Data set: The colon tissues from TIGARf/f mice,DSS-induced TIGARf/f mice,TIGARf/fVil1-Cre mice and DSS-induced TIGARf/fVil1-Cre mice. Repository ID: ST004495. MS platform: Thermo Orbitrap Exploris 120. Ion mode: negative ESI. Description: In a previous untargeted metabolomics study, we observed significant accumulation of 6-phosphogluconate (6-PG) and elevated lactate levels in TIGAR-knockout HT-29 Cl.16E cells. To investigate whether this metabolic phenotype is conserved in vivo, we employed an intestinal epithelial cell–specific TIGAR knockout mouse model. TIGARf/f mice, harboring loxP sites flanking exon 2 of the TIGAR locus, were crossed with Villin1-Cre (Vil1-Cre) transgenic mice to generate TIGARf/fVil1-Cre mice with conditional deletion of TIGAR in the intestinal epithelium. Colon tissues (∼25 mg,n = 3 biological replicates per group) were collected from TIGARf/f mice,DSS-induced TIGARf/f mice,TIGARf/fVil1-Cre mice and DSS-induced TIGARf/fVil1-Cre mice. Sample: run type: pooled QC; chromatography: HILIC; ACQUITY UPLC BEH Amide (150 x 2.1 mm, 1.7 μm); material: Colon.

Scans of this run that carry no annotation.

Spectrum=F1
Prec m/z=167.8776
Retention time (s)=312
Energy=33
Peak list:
m/z=55.440, I=5;
m/z=82.877, I=5;
m/z=83.308, I=6;
m/z=90.809, I=6;
m/z=94.628, I=6;
m/z=114.893, I=6;
m/z=167.878, I=100
//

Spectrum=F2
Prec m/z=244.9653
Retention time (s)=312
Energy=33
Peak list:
m/z=59.014, I=100;
m/z=110.061, I=5;
m/z=111.065, I=8;
m/z=153.075, I=5;
m/z=155.055, I=9;
m/z=200.976, I=6;
m/z=201.073, I=4;
m/z=202.079, I=81;
m/z=203.087, I=29;
m/z=244.965, I=25
//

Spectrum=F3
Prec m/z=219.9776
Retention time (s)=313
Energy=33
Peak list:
m/z=59.014, I=12;
m/z=61.988, I=91;
m/z=116.953, I=6;
m/z=201.071, I=5;
m/z=202.079, I=100;
m/z=203.087, I=48;
m/z=219.979, I=20
//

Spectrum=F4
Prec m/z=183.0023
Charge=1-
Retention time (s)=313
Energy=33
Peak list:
m/z=61.988, I=100;
m/z=98.025, I=11;
m/z=183.003, I=13
//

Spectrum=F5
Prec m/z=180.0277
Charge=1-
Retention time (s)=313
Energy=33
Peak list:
m/z=98.025, I=100;
m/z=180.031, I=13
//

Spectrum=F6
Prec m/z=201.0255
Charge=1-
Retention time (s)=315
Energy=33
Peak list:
m/z=59.014, I=100;
m/z=157.036, I=4;
m/z=201.026, I=61
//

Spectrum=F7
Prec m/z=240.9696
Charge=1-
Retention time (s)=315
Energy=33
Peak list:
m/z=59.014, I=100;
m/z=196.980, I=6;
m/z=202.079, I=28;
m/z=203.087, I=13;
m/z=240.970, I=32
//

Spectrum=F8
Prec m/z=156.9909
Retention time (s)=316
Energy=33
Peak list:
m/z=59.014, I=100;
m/z=112.923, I=10
//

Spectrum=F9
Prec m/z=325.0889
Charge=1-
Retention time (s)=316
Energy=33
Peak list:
m/z=61.988, I=100;
m/z=325.089, I=6
//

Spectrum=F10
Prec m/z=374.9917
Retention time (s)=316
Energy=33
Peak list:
m/z=59.014, I=46;
m/z=174.993, I=16;
m/z=201.070, I=9;
m/z=202.079, I=100;
m/z=203.087, I=48;
m/z=217.003, I=66;
m/z=374.992, I=51
//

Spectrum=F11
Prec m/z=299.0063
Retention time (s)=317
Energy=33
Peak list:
m/z=59.014, I=47;
m/z=174.992, I=15;
m/z=202.079, I=31;
m/z=203.086, I=15;
m/z=217.003, I=100;
m/z=245.086, I=5;
m/z=263.097, I=6
//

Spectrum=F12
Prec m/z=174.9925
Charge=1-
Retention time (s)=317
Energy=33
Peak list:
m/z=59.014, I=100;
m/z=61.988, I=34;
m/z=108.090, I=10;
m/z=132.982, I=30;
m/z=174.993, I=57
//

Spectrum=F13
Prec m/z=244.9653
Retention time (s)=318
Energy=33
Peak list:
m/z=58.030, I=5;
m/z=59.014, I=100;
m/z=110.061, I=5;
m/z=111.065, I=6;
m/z=155.055, I=7;
m/z=200.977, I=6;
m/z=202.079, I=60;
m/z=203.087, I=32;
m/z=244.966, I=31
//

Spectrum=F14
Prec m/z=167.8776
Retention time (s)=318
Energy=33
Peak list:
m/z=76.319, I=6;
m/z=167.877, I=100
//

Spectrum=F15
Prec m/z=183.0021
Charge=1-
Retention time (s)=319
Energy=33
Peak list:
m/z=61.988, I=100;
m/z=98.025, I=11;
m/z=138.971, I=5;
m/z=183.002, I=13
//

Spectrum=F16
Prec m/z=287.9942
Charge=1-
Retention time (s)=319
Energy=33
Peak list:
m/z=59.014, I=100;
m/z=202.079, I=54;
m/z=203.087, I=25;
m/z=203.974, I=6;
m/z=227.977, I=11;
m/z=287.996, I=26
//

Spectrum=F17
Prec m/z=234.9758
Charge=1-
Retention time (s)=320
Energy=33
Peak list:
m/z=59.014, I=100;
m/z=131.973, I=5;
m/z=175.963, I=5;
m/z=190.986, I=4;
m/z=202.079, I=21;
m/z=203.087, I=10;
m/z=234.976, I=30
//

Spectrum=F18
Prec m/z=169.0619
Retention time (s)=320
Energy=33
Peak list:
m/z=58.957, I=93;
m/z=65.927, I=100;
m/z=116.151, I=93
//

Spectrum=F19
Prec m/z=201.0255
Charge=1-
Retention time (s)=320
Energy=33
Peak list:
m/z=59.014, I=100;
m/z=61.988, I=11;
m/z=157.036, I=5;
m/z=201.026, I=54
//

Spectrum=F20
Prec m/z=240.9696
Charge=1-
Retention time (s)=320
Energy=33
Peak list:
m/z=59.014, I=100;
m/z=196.979, I=6;
m/z=202.079, I=21;
m/z=203.087, I=11;
m/z=240.969, I=27
//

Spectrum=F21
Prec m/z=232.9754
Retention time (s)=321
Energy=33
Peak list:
m/z=59.014, I=53;
m/z=188.985, I=7;
m/z=202.079, I=100;
m/z=202.103, I=4;
m/z=203.086, I=51;
m/z=214.915, I=12;
m/z=232.975, I=22
//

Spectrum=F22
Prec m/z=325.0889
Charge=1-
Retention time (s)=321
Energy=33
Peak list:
m/z=61.988, I=100;
m/z=202.079, I=14;
m/z=203.087, I=7;
m/z=325.090, I=6
//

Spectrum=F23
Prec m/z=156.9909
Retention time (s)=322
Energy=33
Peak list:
m/z=59.014, I=100;
m/z=112.923, I=8
//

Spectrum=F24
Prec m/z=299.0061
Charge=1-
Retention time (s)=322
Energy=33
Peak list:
m/z=59.014, I=47;
m/z=174.993, I=18;
m/z=202.079, I=40;
m/z=203.087, I=18;
m/z=217.003, I=100
//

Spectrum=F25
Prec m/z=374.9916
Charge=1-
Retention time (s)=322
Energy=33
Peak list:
m/z=59.014, I=33;
m/z=174.992, I=15;
m/z=201.071, I=5;
m/z=202.079, I=100;
m/z=203.087, I=47;
m/z=217.003, I=61;
m/z=374.992, I=39
//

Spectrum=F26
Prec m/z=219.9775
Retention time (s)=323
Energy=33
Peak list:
m/z=59.014, I=13;
m/z=61.988, I=86;
m/z=202.079, I=100;
m/z=203.086, I=50;
m/z=219.978, I=18
//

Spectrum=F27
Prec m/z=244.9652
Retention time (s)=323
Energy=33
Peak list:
m/z=59.014, I=100;
m/z=200.976, I=6;
m/z=202.079, I=55;
m/z=203.086, I=28;
m/z=244.966, I=26
//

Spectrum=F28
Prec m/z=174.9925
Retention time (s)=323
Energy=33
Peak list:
m/z=59.014, I=100;
m/z=61.988, I=12;
m/z=132.982, I=22;
m/z=174.993, I=60
//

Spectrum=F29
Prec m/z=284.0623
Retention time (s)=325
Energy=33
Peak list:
m/z=59.014, I=5;
m/z=61.988, I=100;
m/z=201.072, I=4;
m/z=202.027, I=9;
m/z=202.079, I=88;
m/z=203.086, I=46
//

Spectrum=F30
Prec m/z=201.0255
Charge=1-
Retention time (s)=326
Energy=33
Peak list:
m/z=59.014, I=100;
m/z=159.014, I=4;
m/z=201.026, I=59
//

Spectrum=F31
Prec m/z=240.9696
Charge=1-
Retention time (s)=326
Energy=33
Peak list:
m/z=59.014, I=100;
m/z=196.980, I=6;
m/z=202.079, I=24;
m/z=203.087, I=11;
m/z=240.970, I=33
//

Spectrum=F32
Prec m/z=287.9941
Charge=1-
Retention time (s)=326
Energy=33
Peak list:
m/z=59.014, I=100;
m/z=202.079, I=91;
m/z=203.086, I=46;
m/z=203.974, I=5;
m/z=227.974, I=8;
m/z=287.994, I=29
//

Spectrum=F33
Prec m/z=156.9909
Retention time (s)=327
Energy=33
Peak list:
m/z=59.014, I=100;
m/z=112.922, I=6
//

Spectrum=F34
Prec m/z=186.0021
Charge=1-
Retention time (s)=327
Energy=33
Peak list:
m/z=61.988, I=100;
m/z=186.002, I=10
//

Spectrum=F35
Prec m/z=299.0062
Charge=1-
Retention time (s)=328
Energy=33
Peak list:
m/z=59.014, I=48;
m/z=174.992, I=16;
m/z=202.079, I=38;
m/z=203.087, I=19;
m/z=217.003, I=100
//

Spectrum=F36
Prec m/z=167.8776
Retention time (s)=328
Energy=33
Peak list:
m/z=116.724, I=6;
m/z=139.855, I=6;
m/z=167.877, I=100
//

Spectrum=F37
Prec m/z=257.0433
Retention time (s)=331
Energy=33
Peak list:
m/z=113.024, I=5;
m/z=125.024, I=5;
m/z=201.072, I=6;
m/z=202.079, I=100;
m/z=203.087, I=45;
m/z=221.067, I=7;
m/z=238.952, I=5;
m/z=257.044, I=9
//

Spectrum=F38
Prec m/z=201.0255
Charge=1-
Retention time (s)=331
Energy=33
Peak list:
m/z=59.014, I=100;
m/z=201.025, I=55
//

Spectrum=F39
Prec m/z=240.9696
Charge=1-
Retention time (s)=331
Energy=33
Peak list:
m/z=59.014, I=100;
m/z=196.980, I=7;
m/z=197.156, I=4;
m/z=201.071, I=6;
m/z=202.079, I=65;
m/z=203.087, I=37;
m/z=240.970, I=34
//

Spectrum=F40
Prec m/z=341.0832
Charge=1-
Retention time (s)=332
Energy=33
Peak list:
m/z=61.988, I=100;
m/z=140.035, I=7;
m/z=202.079, I=32;
m/z=203.086, I=15;
m/z=278.088, I=14;
m/z=341.083, I=11
//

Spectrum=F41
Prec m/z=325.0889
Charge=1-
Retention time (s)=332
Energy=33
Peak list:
m/z=61.988, I=100;
m/z=201.071, I=4;
m/z=202.079, I=52;
m/z=203.086, I=29;
m/z=325.090, I=6
//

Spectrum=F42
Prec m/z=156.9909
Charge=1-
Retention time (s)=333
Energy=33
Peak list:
m/z=59.014, I=100;
m/z=112.922, I=7
//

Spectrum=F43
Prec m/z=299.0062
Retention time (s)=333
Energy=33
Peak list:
m/z=59.014, I=43;
m/z=61.988, I=7;
m/z=174.992, I=19;
m/z=201.070, I=6;
m/z=202.079, I=100;
m/z=203.087, I=46;
m/z=217.003, I=96
//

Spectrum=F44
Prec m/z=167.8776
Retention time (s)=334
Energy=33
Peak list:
m/z=61.555, I=6;
m/z=84.578, I=7;
m/z=92.317, I=8;
m/z=147.336, I=7;
m/z=156.664, I=7;
m/z=162.406, I=6;
m/z=167.878, I=100
//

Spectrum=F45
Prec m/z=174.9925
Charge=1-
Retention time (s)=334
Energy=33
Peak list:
m/z=59.014, I=100;
m/z=121.966, I=30;
m/z=174.993, I=85
//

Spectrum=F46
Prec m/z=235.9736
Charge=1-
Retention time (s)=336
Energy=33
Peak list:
m/z=59.014, I=100;
m/z=191.984, I=10;
m/z=202.079, I=60;
m/z=203.087, I=30;
m/z=235.974, I=30
//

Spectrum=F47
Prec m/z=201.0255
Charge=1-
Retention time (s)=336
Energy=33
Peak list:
m/z=59.014, I=100;
m/z=103.040, I=5;
m/z=157.036, I=6;
m/z=201.025, I=57
//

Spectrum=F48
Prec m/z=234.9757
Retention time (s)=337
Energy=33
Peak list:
m/z=59.014, I=76;
m/z=87.983, I=4;
m/z=131.973, I=5;
m/z=175.962, I=8;
m/z=190.985, I=4;
m/z=201.071, I=4;
m/z=202.079, I=100;
m/z=203.087, I=44;
m/z=234.976, I=22
//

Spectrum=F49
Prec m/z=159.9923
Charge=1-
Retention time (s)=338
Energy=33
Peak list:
m/z=59.014, I=48;
m/z=60.017, I=48;
m/z=61.988, I=100;
m/z=66.010, I=5;
m/z=133.027, I=22
//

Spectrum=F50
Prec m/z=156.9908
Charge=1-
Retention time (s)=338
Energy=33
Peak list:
m/z=59.014, I=100
//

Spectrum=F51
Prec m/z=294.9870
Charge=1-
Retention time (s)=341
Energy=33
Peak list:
m/z=59.014, I=19;
m/z=156.992, I=5;
m/z=201.072, I=8;
m/z=202.079, I=100;
m/z=202.101, I=7;
m/z=203.087, I=53;
m/z=235.975, I=13
//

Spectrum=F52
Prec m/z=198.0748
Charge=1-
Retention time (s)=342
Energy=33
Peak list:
m/z=116.072, I=100;
m/z=198.075, I=15
//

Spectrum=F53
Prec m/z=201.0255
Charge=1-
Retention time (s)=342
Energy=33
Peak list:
m/z=59.014, I=100;
m/z=61.988, I=90;
m/z=157.036, I=6;
m/z=201.026, I=62
//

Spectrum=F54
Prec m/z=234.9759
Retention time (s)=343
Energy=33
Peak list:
m/z=59.014, I=100;
m/z=131.973, I=5;
m/z=175.962, I=5;
m/z=190.986, I=6;
m/z=201.071, I=5;
m/z=202.079, I=65;
m/z=203.086, I=29;
m/z=234.975, I=26
//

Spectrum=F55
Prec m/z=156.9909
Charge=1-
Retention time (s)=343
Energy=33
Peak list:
m/z=59.014, I=100
//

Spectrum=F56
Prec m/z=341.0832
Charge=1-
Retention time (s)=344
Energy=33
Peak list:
m/z=61.988, I=100;
m/z=140.036, I=8;
m/z=201.071, I=5;
m/z=202.079, I=75;
m/z=203.087, I=38;
m/z=278.088, I=17;
m/z=341.082, I=12
//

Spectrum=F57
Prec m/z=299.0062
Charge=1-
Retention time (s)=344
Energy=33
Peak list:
m/z=59.014, I=50;
m/z=174.992, I=15;
m/z=201.070, I=5;
m/z=202.079, I=100;
m/z=203.087, I=52;
m/z=217.003, I=96
//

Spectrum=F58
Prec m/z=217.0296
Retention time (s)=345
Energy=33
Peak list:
m/z=59.014, I=100;
m/z=174.992, I=30;
m/z=202.079, I=15;
m/z=203.087, I=7
//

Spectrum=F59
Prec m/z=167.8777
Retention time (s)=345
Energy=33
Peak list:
m/z=51.384, I=8;
m/z=72.743, I=8;
m/z=137.907, I=9;
m/z=167.877, I=100
//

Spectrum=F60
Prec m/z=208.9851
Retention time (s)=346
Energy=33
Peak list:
m/z=61.988, I=41;
m/z=79.957, I=9;
m/z=124.007, I=100;
m/z=202.079, I=12;
m/z=203.087, I=6;
m/z=208.985, I=22
//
